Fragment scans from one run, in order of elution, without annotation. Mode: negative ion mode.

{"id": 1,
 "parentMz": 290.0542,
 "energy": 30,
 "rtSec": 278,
 "ions": [[46.999,68],[61.985,65],[100.041,82],[130.086,56],[148.048,100]]}

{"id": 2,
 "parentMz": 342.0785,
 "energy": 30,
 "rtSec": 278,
 "ions": [[59.014,54],[156.059,88],[200.054,100]]}

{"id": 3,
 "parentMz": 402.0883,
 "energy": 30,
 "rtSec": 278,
 "ions": [[59.013,6],[61.988,100],[256.974,11],[339.965,20]]}

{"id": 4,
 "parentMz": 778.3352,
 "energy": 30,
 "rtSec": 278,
 "ions": [[675.317,33],[705.314,100],[778.331,16]]}

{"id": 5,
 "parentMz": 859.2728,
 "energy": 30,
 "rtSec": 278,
 "ions": [[728.201,100],[859.283,26]]}

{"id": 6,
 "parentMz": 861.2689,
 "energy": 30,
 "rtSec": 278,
 "ions": [[730.181,8],[730.211,100]]}

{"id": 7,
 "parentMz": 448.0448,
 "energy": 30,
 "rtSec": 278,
 "ions": [[290.062,51],[306.032,100],[306.044,26]]}

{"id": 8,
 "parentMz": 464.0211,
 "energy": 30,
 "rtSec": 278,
 "ions": [[306.031,100],[428.007,8]]}

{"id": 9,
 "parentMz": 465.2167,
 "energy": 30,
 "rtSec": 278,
 "ions": [[59.022,14],[145.095,100],[260.075,15]]}

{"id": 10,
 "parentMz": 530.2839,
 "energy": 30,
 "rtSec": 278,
 "ions": [[171.079,10],[385.209,26],[398.196,11],[398.210,72],[442.230,56],[486.254,100],[530.289,25]]}

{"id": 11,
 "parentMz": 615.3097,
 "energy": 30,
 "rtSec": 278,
 "ions": [[61.991,13],[396.157,100]]}

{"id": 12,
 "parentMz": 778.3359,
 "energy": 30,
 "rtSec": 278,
 "ions": [[488.192,17],[675.307,78],[675.334,20],[705.324,100],[705.355,80]]}

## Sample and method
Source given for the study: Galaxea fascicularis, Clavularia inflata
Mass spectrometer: ABI Sciex 6600 TripleTOF
Preparation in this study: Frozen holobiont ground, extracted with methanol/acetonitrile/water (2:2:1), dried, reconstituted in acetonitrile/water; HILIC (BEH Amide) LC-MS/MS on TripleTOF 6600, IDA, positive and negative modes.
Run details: time: 72 h; treatment: control (27 °C); method: HILIC, negative mode; material: whole coral holobiont
Data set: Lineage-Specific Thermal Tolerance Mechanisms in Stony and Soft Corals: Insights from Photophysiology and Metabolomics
